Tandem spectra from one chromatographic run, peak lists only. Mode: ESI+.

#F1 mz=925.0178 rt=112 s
677.993 7
790.002 4
922.011 100
923.009 35

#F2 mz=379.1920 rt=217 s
144.077 6
199.131 12
379.193 100

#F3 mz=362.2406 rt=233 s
360.231 4
362.240 100

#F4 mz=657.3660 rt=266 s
657.366 100

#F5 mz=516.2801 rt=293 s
133.084 5
144.075 6
166.088 6
177.109 9
513.774 10
514.281 6
516.281 100

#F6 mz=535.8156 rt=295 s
133.086 88
144.075 63
166.091 100
188.100 61
221.134 42
233.073 45

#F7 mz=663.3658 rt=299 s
133.085 5
437.234 6
525.288 7
569.316 5
613.367 9
660.366 10
660.855 5
661.354 5
663.364 100

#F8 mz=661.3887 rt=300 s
133.086 100
177.111 79
481.256 59
613.336 74
625.339 60

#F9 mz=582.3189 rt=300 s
177.113 5
579.316 6
579.818 6
582.320 100

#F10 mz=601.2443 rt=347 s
473.189 4
601.245 100

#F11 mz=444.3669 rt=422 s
93.071 3
95.086 8
99.044 12
105.069 5
109.101 5
113.058 3
121.101 4
123.115 4
133.099 6
135.115 5
137.097 3
147.117 6
149.132 6
151.153 3
153.125 3
161.132 5
163.147 5
165.159 4
175.146 3
197.156 6
211.167 3
245.225 12
246.225 5
247.243 3
263.237 14
264.241 5
307.262 100
308.265 23
309.269 4
323.262 6
324.265 3
325.271 14
326.281 4
327.275 3
442.351 4
444.366 44

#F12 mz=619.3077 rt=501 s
499.361 10
619.307 100

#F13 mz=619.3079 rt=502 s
133.084 3
265.103 4
499.359 11
500.358 4
619.306 100

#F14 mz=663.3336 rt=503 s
543.378 4
563.400 3
583.386 2
661.404 3
663.336 100

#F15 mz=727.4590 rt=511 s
727.457 100

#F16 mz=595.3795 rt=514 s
509.271 4
595.379 100

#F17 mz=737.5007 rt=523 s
737.499 100

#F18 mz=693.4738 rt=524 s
692.842 1
693.474 100

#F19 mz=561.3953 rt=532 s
133.082 4
561.396 100

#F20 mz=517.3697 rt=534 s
515.362 5
517.369 100

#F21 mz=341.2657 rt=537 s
298.347 3
341.266 100

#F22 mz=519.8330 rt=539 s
133.088 22
188.098 9
377.225 7
517.363 46
519.834 100

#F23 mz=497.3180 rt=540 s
144.076 10
177.113 9
221.141 5
333.185 8
377.209 7
494.305 5
497.318 100

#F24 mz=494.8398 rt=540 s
133.087 100
144.076 45
177.112 23
333.191 29
377.216 34

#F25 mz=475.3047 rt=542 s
133.086 10
144.077 12
177.117 6
221.141 6
282.274 9
333.190 10
472.301 6
472.795 7
473.344 28
475.305 100

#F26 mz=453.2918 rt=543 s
133.085 18
177.114 13
221.139 14
233.071 11
333.187 10
377.216 14
437.242 10
453.290 100

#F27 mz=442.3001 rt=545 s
309.278 100
311.290 90

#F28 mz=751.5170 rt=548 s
751.517 100

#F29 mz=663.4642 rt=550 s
663.464 100

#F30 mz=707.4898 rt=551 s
707.490 100

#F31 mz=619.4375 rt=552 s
619.437 100

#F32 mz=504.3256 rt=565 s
115.963 12
144.075 9
177.111 7
188.098 5
333.185 12
421.240 6
501.319 11
501.378 18
502.330 6
502.385 6
504.324 100

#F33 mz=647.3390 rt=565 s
527.390 5
647.338 100

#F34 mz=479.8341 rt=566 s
133.086 79
144.073 100
166.089 35
177.113 83
195.125 33
221.138 42
333.186 69
375.190 59
377.212 55
471.330 33

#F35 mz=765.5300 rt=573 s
765.534 100

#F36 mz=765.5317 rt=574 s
765.532 100

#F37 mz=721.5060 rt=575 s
721.506 100

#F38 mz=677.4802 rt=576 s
283.262 5
677.480 100

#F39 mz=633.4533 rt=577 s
632.047 2
633.454 100

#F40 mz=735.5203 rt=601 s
177.112 2
735.520 100

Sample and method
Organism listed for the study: Homo sapiens
Acquired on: maXis
Preparation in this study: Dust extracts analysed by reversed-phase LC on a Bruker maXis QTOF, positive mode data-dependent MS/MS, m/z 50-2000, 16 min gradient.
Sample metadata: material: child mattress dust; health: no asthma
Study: Mattress Dust
Accession: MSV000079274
